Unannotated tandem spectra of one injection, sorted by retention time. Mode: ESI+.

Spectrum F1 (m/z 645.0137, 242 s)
103.055 52, 164.920 46, 206.093 57, 208.030 48, 229.116 46, 245.113 55, 292.079 43, 295.076 49, 349.247 60, 356.187 48,
386.101 48, 407.116 47, 427.023 45, 441.058 61, 460.880 44, 482.221 44, 537.002 49, 553.044 43, 561.302 46, 597.918 61,
628.190 46, 645.010 100

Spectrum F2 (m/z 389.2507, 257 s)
84.080 11, 86.098 15, 102.092 12, 120.057 13, 123.115 11, 125.070 15, 149.024 12, 167.033 11, 197.072 12, 202.116 16,
203.108 11, 237.104 15, 265.902 13, 271.098 14, 274.898 12, 283.065 11, 285.690 12, 309.036 11, 314.938 12, 372.075 11,
375.072 12, 389.249 100

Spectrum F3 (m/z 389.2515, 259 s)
102.090 15, 138.093 15, 145.048 17, 149.023 15, 163.021 14, 165.099 14, 175.126 19, 182.097 14, 189.067 15, 202.115 13,
215.067 14, 238.155 14, 242.070 15, 243.132 15, 245.032 14, 262.049 15, 280.106 16, 296.987 14, 313.124 13, 316.015 17,
344.721 13, 389.250 100

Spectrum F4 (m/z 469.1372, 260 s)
106.063 8, 117.841 9, 123.119 7, 164.079 10, 184.165 8, 192.028 7, 211.065 8, 211.076 8, 223.084 8, 229.053 8,
242.067 9, 245.046 19, 246.062 100, 247.071 41, 264.093 8, 309.141 7, 336.106 7, 397.011 8, 422.349 7, 435.996 8,
451.134 7, 458.085 7

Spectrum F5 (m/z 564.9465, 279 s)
137.024 14, 160.078 16, 166.166 15, 271.987 45, 272.028 18, 273.984 29, 275.989 23, 289.148 14, 293.970 100, 294.973 24,
295.066 18, 295.964 47, 297.961 25, 322.061 44, 326.059 14, 363.969 25, 372.198 13, 445.952 15, 462.209 13, 465.943 15,
481.977 21, 562.245 15

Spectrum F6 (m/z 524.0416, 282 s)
205.077 9, 206.077 9, 226.076 10, 233.066 11, 257.073 8, 261.064 10, 273.066 9, 277.981 7, 293.093 31, 301.061 11,
305.051 9, 317.092 8, 319.073 12, 329.057 15, 347.068 11, 357.114 7, 361.080 32, 362.092 11, 363.087 8, 389.076 100,
390.082 32, 407.088 13

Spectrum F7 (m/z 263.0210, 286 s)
99.132 13, 108.081 11, 120.046 25, 142.847 13, 152.051 17, 153.043 16, 162.063 15, 163.049 14, 170.064 13, 179.061 100,
180.064 11, 181.075 12, 207.056 12, 210.022 10, 217.133 11, 218.089 14, 219.020 17, 237.031 40, 251.014 17, 255.046 35,
255.075 13, 257.982 13

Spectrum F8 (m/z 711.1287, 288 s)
207.056 54, 225.066 100, 226.067 26, 237.030 16, 238.037 15, 247.051 13, 251.016 14, 255.043 37, 263.013 19, 269.028 45,
270.034 14, 281.024 20, 299.033 25, 317.042 29, 384.049 40, 480.112 14, 488.101 17, 503.043 22, 504.041 24, 505.048 14,
505.083 22, 538.025 14

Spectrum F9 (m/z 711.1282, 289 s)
167.846 15, 186.830 15, 207.055 91, 213.124 16, 225.065 100, 226.072 18, 255.045 32, 263.011 33, 273.059 15, 281.024 42,
299.034 25, 300.035 15, 306.101 19, 317.042 45, 335.083 19, 384.039 28, 384.096 17, 435.114 28, 461.090 23, 464.905 15,
487.064 20, 494.132 14

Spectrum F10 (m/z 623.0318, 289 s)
125.991 14, 145.013 15, 212.095 14, 225.068 32, 250.908 24, 263.170 13, 329.998 14, 331.953 16, 336.949 13, 352.092 15,
394.961 13, 398.941 26, 413.980 28, 415.969 26, 455.991 17, 475.983 33, 477.992 38, 497.006 13, 540.008 100, 558.018 38,
602.018 19, 623.029 94

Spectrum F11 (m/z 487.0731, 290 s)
190.058 13, 195.128 18, 207.052 18, 213.130 13, 217.127 13, 225.070 14, 228.124 13, 240.082 13, 245.739 15, 247.043 13,
259.062 14, 261.106 28, 263.021 100, 263.122 19, 265.028 14, 265.142 43, 266.023 15, 284.180 13, 347.084 13, 385.274 13,
404.070 14, 443.688 15

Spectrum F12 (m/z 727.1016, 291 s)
134.964 11, 147.117 11, 207.054 20, 217.124 10, 225.067 23, 262.916 12, 271.020 11, 298.980 22, 316.984 11, 336.021 12,
414.051 11, 415.066 50, 431.068 12, 433.074 100, 434.079 59, 435.082 11, 437.053 16, 460.061 10, 461.045 11, 502.034 13,
503.044 66, 506.097 13

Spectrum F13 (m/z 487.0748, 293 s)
110.070 17, 155.102 18, 157.084 16, 190.238 16, 233.077 18, 241.170 16, 251.172 16, 261.109 61, 263.022 44, 263.074 22,
263.159 17, 266.051 17, 266.170 100, 269.049 20, 294.997 18, 299.164 18, 310.117 19, 321.042 18, 327.047 18, 336.053 25,
337.128 17, 485.219 20

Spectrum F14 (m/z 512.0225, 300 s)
163.003 8, 165.106 7, 185.219 7, 197.071 22, 197.118 7, 198.078 12, 210.074 13, 211.087 26, 211.135 7, 213.051 10,
218.080 8, 237.092 7, 241.043 100, 242.046 11, 286.178 9, 318.065 8, 331.090 6, 375.042 6, 377.061 24, 378.061 11,
380.140 7, 467.252 6

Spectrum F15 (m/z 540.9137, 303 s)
153.000 34, 182.069 8, 200.955 17, 202.955 17, 210.067 65, 211.068 17, 336.942 9, 352.948 72, 353.950 21, 354.947 93,
355.948 14, 379.032 100, 380.037 31, 381.030 96, 381.079 12, 382.033 32, 444.930 12, 445.924 12, 446.923 8, 498.061 9,
538.918 31, 540.911 53

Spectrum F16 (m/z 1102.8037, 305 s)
132.988 7, 183.053 8, 347.069 10, 445.045 10, 481.924 7, 482.927 7, 513.004 7, 539.916 7, 540.911 44, 541.911 9,
542.914 29, 543.918 16, 560.897 30, 560.956 7, 561.899 22, 562.893 100, 563.400 9, 563.839 13, 563.902 24, 564.894 40,
565.898 13, 582.911 8

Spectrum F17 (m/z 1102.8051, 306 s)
142.069 14, 373.373 14, 380.067 15, 394.193 18, 415.230 13, 435.946 16, 474.997 15, 540.913 20, 542.906 24, 542.943 14,
543.623 16, 544.930 13, 547.114 17, 560.896 44, 561.908 23, 562.899 100, 563.136 17, 564.895 26, 565.906 18, 567.200 15,
694.341 16, 708.079 14

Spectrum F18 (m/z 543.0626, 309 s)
191.085 22, 200.954 21, 249.040 23, 270.085 53, 271.096 20, 304.085 18, 320.076 17, 333.048 31, 335.069 17, 336.060 25,
346.079 17, 347.090 26, 352.939 20, 354.945 54, 361.082 20, 381.032 45, 382.034 25, 390.080 18, 406.102 100, 407.108 54,
408.109 26, 540.910 23

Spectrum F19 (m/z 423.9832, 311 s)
115.963 15, 166.050 13, 193.980 12, 199.096 13, 232.957 14, 247.093 12, 256.063 12, 265.151 12, 270.165 12, 277.938 12,
283.015 12, 289.007 46, 289.049 16, 300.031 12, 301.005 20, 307.019 19, 310.954 12, 319.001 16, 320.997 100, 333.983 29,
395.983 15, 421.349 12

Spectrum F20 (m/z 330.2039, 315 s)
91.052 13, 101.021 13, 104.960 14, 132.043 12, 137.097 12, 144.043 13, 160.070 25, 172.077 100, 173.082 23, 174.078 13,
175.065 13, 176.073 14, 183.067 21, 184.080 25, 185.084 40, 186.090 23, 187.092 14, 196.070 14, 214.090 29, 216.153 14,
242.862 15, 269.167 12

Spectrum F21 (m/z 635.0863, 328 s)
172.101 4, 277.130 5, 287.083 6, 355.070 10, 356.087 4, 383.066 100, 384.069 19, 401.077 5, 446.144 4, 472.129 5,
518.030 9, 519.028 5, 520.029 11, 521.021 5, 589.089 6, 592.078 7, 608.096 6

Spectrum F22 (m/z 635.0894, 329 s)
287.082 8, 288.079 4, 355.069 5, 356.075 5, 376.155 5, 383.066 100, 384.070 22, 385.077 5, 401.083 11, 404.140 9,
428.139 5, 446.157 5, 466.496 4, 472.122 9, 518.029 9, 519.034 9, 520.029 12, 521.024 4, 589.081 12, 590.091 5,
591.085 5, 607.089 5

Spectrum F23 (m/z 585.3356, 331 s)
75.883 19, 115.041 16, 123.117 32, 135.971 17, 145.052 26, 160.073 16, 181.098 17, 202.106 88, 202.867 21, 210.119 18,
216.124 100, 228.118 16, 260.166 19, 298.135 17, 324.214 45, 325.224 16, 371.218 36, 397.232 16, 403.191 16, 511.232 16,
516.319 21, 583.253 23

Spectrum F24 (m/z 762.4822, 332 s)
244.169 28, 245.176 4, 260.020 5, 260.165 100, 261.166 13, 262.169 5

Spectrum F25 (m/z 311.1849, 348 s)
83.048 13, 91.054 13, 111.044 22, 119.046 11, 125.063 10, 142.937 10, 153.053 15, 159.068 40, 160.075 33, 163.041 10,
167.074 10, 172.076 100, 181.141 14, 184.076 16, 191.109 10, 198.091 11, 205.084 12, 209.115 17, 210.095 18, 225.118 14,
253.063 10, 296.202 14

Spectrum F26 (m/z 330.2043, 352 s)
98.986 49, 107.955 19, 125.889 18, 130.061 21, 132.043 18, 156.086 26, 158.060 18, 159.067 48, 170.060 18, 172.076 37,
172.109 27, 183.190 18, 184.076 100, 188.070 26, 224.107 45, 247.997 19, 272.166 21, 300.165 18, 311.982 20, 312.194 38,
313.198 25, 330.204 23

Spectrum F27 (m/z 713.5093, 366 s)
282.279 21, 283.282 5, 299.306 100, 300.308 24

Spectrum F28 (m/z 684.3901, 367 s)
268.170 17, 270.186 100, 271.189 21

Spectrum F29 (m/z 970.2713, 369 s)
191.083 8, 231.028 9, 286.191 5, 345.760 5, 389.072 9, 421.101 25, 422.109 12, 437.190 5, 496.053 6, 497.052 5,
498.048 10, 524.150 4, 526.049 4, 555.211 4, 556.068 100, 556.125 7, 557.072 35, 558.064 73, 559.069 21, 560.073 16,
560.333 4, 578.038 5

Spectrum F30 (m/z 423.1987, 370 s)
119.959 10, 195.136 10, 202.106 8, 204.066 9, 221.108 9, 226.072 9, 230.158 8, 234.954 9, 259.020 8, 282.146 8,
287.000 8, 289.007 16, 299.999 10, 305.989 8, 320.997 30, 321.035 8, 322.983 9, 333.986 14, 335.010 8, 341.999 9,
359.224 8, 423.199 100

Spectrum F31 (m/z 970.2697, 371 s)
191.083 15, 231.026 16, 232.029 17, 284.197 15, 377.100 17, 412.274 22, 421.104 37, 437.189 23, 438.193 23, 496.069 19,
499.060 16, 524.044 17, 556.068 100, 556.150 18, 557.081 50, 558.067 82, 559.068 41, 560.071 32, 797.659 15, 801.048 16,
835.069 15, 855.917 16

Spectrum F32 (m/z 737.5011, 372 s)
123.117 6, 136.045 5, 155.030 5, 184.962 5, 193.084 6, 272.120 5, 274.934 5, 276.839 6, 299.140 6, 306.280 5,
307.288 5, 318.146 6, 320.183 5, 323.304 11, 324.141 8, 365.836 5, 374.410 5, 436.357 5, 437.192 100, 437.293 6,
438.197 29, 737.505 37

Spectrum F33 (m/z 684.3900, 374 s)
112.988 7, 165.114 6, 172.077 8, 176.996 6, 185.081 6, 192.993 8, 199.992 6, 227.080 8, 242.980 6, 253.047 6,
270.045 7, 270.184 68, 271.186 17, 271.713 6, 272.200 100, 273.205 11, 294.019 8, 302.083 7, 449.173 6, 535.998 6,
597.962 6, 639.309 6

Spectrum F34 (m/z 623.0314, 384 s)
162.054 19, 168.007 10, 227.989 8, 245.938 7, 324.030 13, 329.961 8, 336.945 8, 349.069 12, 350.068 8, 353.958 9,
363.289 8, 391.972 8, 393.969 15, 413.979 12, 415.970 13, 455.985 31, 475.993 24, 477.986 48, 540.005 100, 541.012 15,
558.014 37, 623.029 92

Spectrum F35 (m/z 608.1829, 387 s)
260.165 22, 305.035 16, 321.028 10, 349.024 67, 350.029 10, 351.026 9, 367.035 100, 368.040 17, 369.034 9, 403.157 11,
421.169 27, 437.150 22, 491.156 16, 492.157 9, 503.179 26, 504.187 16, 505.197 13, 507.133 37, 508.134 17, 562.182 13,
574.188 10, 608.181 64

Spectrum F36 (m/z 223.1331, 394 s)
90.898 6, 98.009 9, 107.050 9, 108.971 11, 125.037 11, 126.034 13, 128.053 14, 129.045 22, 131.037 8, 138.956 10,
150.064 8, 152.048 7, 157.056 9, 170.057 9, 171.056 13, 179.060 100, 180.059 13, 197.074 6, 207.056 9, 207.136 8,
208.063 6, 221.070 8

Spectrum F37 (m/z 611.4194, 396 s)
132.043 7, 149.059 7, 164.076 11, 169.030 8, 205.113 8, 212.057 8, 279.189 8, 282.281 12, 285.183 9, 296.200 33,
298.213 100, 299.220 26, 309.249 7, 313.941 8, 314.211 85, 315.214 16, 316.224 8, 370.092 7, 425.427 9, 428.170 8,
475.049 7, 577.190 8

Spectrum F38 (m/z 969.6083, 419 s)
112.049 13, 245.188 12, 257.133 14, 441.309 8, 451.025 9, 454.976 10, 470.213 9, 547.328 8, 549.027 9, 549.329 11,
637.206 9, 669.241 8, 670.589 7, 673.378 100, 673.908 10, 674.130 8, 674.371 40, 675.381 8, 681.874 11, 689.330 11,
695.346 11, 908.406 8

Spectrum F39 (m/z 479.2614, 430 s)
97.078 9, 110.072 8, 112.060 7, 136.969 8, 182.951 9, 227.173 7, 240.279 9, 246.819 7, 247.125 7, 251.081 7,
257.006 8, 265.093 8, 310.317 5, 334.102 7, 335.098 5, 337.215 9, 341.191 6, 343.405 8, 369.022 6, 378.928 6,
387.262 5, 479.262 100

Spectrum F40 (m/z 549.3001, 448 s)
72.887 8, 88.876 11, 99.935 7, 104.991 8, 106.004 8, 135.082 7, 180.109 8, 182.075 9, 190.156 7, 208.107 10,
211.143 9, 233.112 28, 266.915 7, 271.179 8, 322.979 7, 379.171 100, 380.173 28, 381.171 7, 433.397 7, 470.299 7,
491.307 6, 547.383 8

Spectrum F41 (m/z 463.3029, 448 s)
106.998 15, 110.073 12, 111.049 12, 131.058 14, 139.071 12, 153.049 14, 169.087 29, 179.062 11, 207.053 11, 207.085 16,
209.129 12, 244.762 13, 307.218 14, 319.218 14, 332.106 12, 339.284 17, 373.795 12, 404.078 11, 410.206 11, 434.213 12,
461.264 11, 463.301 100

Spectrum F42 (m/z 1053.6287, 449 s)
105.119 7, 322.012 6, 379.170 12, 419.295 5, 475.989 5, 520.065 6, 524.581 5, 527.325 5, 528.330 5, 542.247 5,
545.292 5, 546.340 9, 547.347 6, 548.349 6, 549.300 100, 550.305 35, 551.310 17, 552.325 5, 582.417 5, 608.130 7,
644.335 5, 771.380 5

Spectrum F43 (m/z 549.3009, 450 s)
113.064 7, 145.027 7, 211.045 8, 224.127 7, 237.067 10, 240.174 8, 240.236 8, 249.176 8, 251.175 8, 254.104 8,
259.097 10, 269.131 8, 291.240 10, 298.164 7, 320.223 9, 363.157 8, 363.259 9, 364.256 9, 379.170 100, 380.170 24,
465.243 9, 520.383 8

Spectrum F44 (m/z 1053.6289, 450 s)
287.777 7, 342.084 7, 379.167 18, 380.167 8, 397.048 7, 434.188 9, 468.211 7, 482.325 7, 487.284 8, 527.310 8,
546.505 11, 547.361 10, 549.300 100, 549.562 10, 550.304 62, 551.303 13, 552.283 8, 552.712 8, 634.373 7, 681.323 7,
754.016 8, 778.929 7

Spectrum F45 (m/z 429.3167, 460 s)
133.082 10, 148.972 9, 154.059 11, 168.080 11, 181.135 13, 196.067 10, 201.000 10, 202.103 11, 242.079 11, 262.996 12,
264.281 9, 290.013 11, 300.076 10, 309.275 12, 319.083 13, 324.316 16, 354.317 11, 385.254 11, 410.319 10, 413.155 10,
427.355 11, 429.319 100

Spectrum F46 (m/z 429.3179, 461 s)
130.068 10, 165.160 12, 169.089 11, 173.120 13, 174.052 10, 179.068 10, 182.094 10, 227.947 13, 230.140 9, 253.066 10,
255.075 13, 303.200 10, 319.193 11, 335.200 10, 347.255 10, 350.284 14, 403.116 11, 407.101 10, 407.975 11, 410.307 13,
427.332 10, 429.318 100

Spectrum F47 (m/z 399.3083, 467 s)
102.092 10, 108.068 11, 109.100 12, 111.054 14, 116.971 9, 121.098 11, 125.885 11, 132.045 11, 137.069 14, 144.064 9,
166.166 10, 183.120 13, 209.878 9, 244.818 10, 249.198 9, 274.242 9, 290.210 10, 306.177 10, 327.306 11, 390.822 12,
397.230 9, 399.310 100

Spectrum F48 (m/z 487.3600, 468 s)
101.061 8, 110.076 8, 149.055 8, 151.076 9, 159.071 7, 195.095 10, 209.125 10, 210.119 7, 210.973 11, 211.115 8,
234.013 8, 249.100 11, 277.150 8, 291.234 10, 303.179 8, 369.289 6, 385.348 8, 395.888 8, 427.294 7, 441.150 9,
483.347 7, 487.360 100

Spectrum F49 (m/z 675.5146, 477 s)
119.072 6, 172.874 5, 184.068 5, 261.229 6, 305.892 6, 321.239 100, 321.318 6, 322.241 17, 322.273 9, 322.319 6,
323.240 6, 324.274 7, 325.227 5, 338.275 6, 363.276 6, 374.249 5, 377.266 28, 378.267 17, 379.262 6, 381.257 5,
452.178 5, 576.312 7

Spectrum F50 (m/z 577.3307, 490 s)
105.003 9, 149.021 8, 174.018 8, 189.124 8, 199.069 9, 203.105 9, 213.063 8, 215.102 12, 283.095 9, 291.211 8,
293.736 8, 309.225 9, 319.097 8, 379.170 100, 380.171 26, 388.296 8, 407.203 38, 408.206 24, 516.322 8, 575.358 8,
575.403 9, 577.338 16

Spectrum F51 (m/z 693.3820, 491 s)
116.092 8, 164.931 8, 223.132 10, 291.152 9, 312.109 8, 314.868 7, 347.251 9, 348.278 8, 353.282 8, 379.174 19,
380.175 8, 407.195 9, 415.255 7, 456.241 9, 461.268 8, 529.058 7, 551.505 9, 577.341 14, 578.335 9, 578.371 8,
691.461 10, 693.379 100

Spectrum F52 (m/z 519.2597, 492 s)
91.054 4, 124.114 4, 129.099 3, 138.046 4, 172.999 3, 184.139 3, 186.080 2, 212.078 3, 251.012 3, 251.042 5,
252.052 3, 254.913 3, 278.243 3, 307.114 6, 308.113 5, 316.220 3, 334.770 3, 361.224 3, 363.168 13, 364.175 5,
397.864 2, 519.261 100

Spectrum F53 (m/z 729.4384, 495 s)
86.100 5, 137.109 7, 141.061 6, 153.054 6, 164.150 5, 165.091 5, 184.073 62, 185.075 8, 238.919 5, 239.164 7,
315.108 15, 316.107 6, 354.235 5, 417.157 5, 437.151 6, 437.324 12, 438.328 8, 497.277 8, 531.281 7, 532.277 13,
583.378 9, 729.437 100

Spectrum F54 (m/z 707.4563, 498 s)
129.055 47, 147.064 34, 153.057 28, 163.147 71, 171.137 35, 181.159 97, 182.161 37, 184.075 100, 185.074 25, 199.170 94,
209.189 27, 213.075 41, 217.178 22, 227.200 36, 239.091 68, 257.101 38, 275.118 29, 293.124 73, 333.985 49, 335.977 23,
377.264 25, 378.332 41

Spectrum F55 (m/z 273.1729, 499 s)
131.035 35, 133.050 30, 146.062 58, 147.064 26, 150.061 32, 151.049 35, 158.057 38, 159.048 34, 159.066 27, 168.859 30,
172.077 53, 175.061 100, 178.090 27, 186.054 74, 189.075 65, 196.076 26, 200.102 35, 202.089 45, 212.136 30, 214.097 26,
228.091 31, 256.262 53

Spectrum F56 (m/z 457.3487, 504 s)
81.952 11, 109.102 9, 114.036 13, 144.081 10, 148.076 11, 168.075 17, 188.071 10, 255.062 9, 257.184 11, 297.139 11,
311.129 9, 319.064 9, 334.331 10, 359.206 9, 380.195 10, 392.328 9, 395.300 12, 402.334 14, 439.341 11, 440.053 11,
440.349 9, 457.351 100

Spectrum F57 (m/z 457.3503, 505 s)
77.038 9, 83.048 10, 102.094 10, 106.063 14, 134.079 10, 144.078 8, 146.063 11, 155.067 9, 168.078 11, 177.089 8,
188.062 9, 189.070 9, 242.280 9, 270.169 10, 273.256 8, 298.230 8, 319.065 16, 342.191 9, 378.320 9, 382.341 14,
437.338 10, 457.350 100

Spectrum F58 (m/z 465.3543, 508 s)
85.065 15, 88.050 14, 102.094 18, 107.089 16, 123.114 15, 142.940 16, 153.162 14, 166.976 15, 171.007 17, 171.143 15,
186.059 15, 226.066 15, 227.080 24, 243.020 15, 249.078 14, 283.257 15, 311.294 56, 338.103 15, 353.230 38, 368.351 100,
369.347 28, 465.352 96

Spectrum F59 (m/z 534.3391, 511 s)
97.066 16, 111.042 14, 119.085 12, 181.084 13, 222.109 21, 243.073 12, 275.059 13, 297.033 16, 300.207 12, 326.256 18,
372.279 12, 378.062 14, 398.154 15, 413.131 13, 423.213 16, 453.311 13, 466.187 13, 498.063 14, 515.366 12, 517.615 15,
532.441 13, 534.341 100

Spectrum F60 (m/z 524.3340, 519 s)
84.083 10, 87.044 14, 139.071 9, 145.075 8, 149.033 8, 195.059 9, 200.110 9, 203.082 10, 213.069 10, 214.045 8,
221.061 9, 228.046 10, 259.046 8, 270.071 9, 271.160 9, 288.195 100, 289.198 16, 298.106 9, 351.166 9, 407.325 8,
467.111 11, 521.408 9

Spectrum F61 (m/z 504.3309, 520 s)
123.115 16, 126.097 13, 169.081 16, 174.049 13, 177.091 13, 179.105 16, 189.119 13, 197.086 20, 205.064 16, 208.139 16,
216.109 19, 218.121 16, 223.209 13, 236.128 21, 254.143 18, 300.093 13, 372.240 14, 392.200 18, 444.305 21, 463.350 14,
468.413 15, 504.327 100

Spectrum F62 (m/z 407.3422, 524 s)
74.039 5, 98.981 5, 112.020 4, 120.012 5, 130.020 5, 133.098 5, 156.171 6, 166.089 6, 169.074 5, 182.086 12,
184.074 14, 185.084 4, 186.078 5, 203.017 5, 236.095 5, 254.079 4, 264.270 10, 265.278 5, 284.180 4, 377.000 6,
391.298 5, 407.342 100

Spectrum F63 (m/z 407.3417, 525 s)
82.062 5, 89.056 7, 152.109 6, 169.100 5, 182.086 7, 184.075 7, 184.095 7, 185.087 5, 187.134 5, 193.195 5,
196.101 5, 211.089 6, 253.209 7, 264.267 9, 264.300 6, 265.277 8, 275.158 5, 279.186 5, 301.693 7, 312.196 5,
335.160 5, 407.341 100

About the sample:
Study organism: Homo sapiens
Acquired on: maXis
Preparation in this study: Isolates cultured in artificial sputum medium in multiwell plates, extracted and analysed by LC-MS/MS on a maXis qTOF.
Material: culture
Medium: artificial sputum medium
Study: CF Strains ASM Media
Accession: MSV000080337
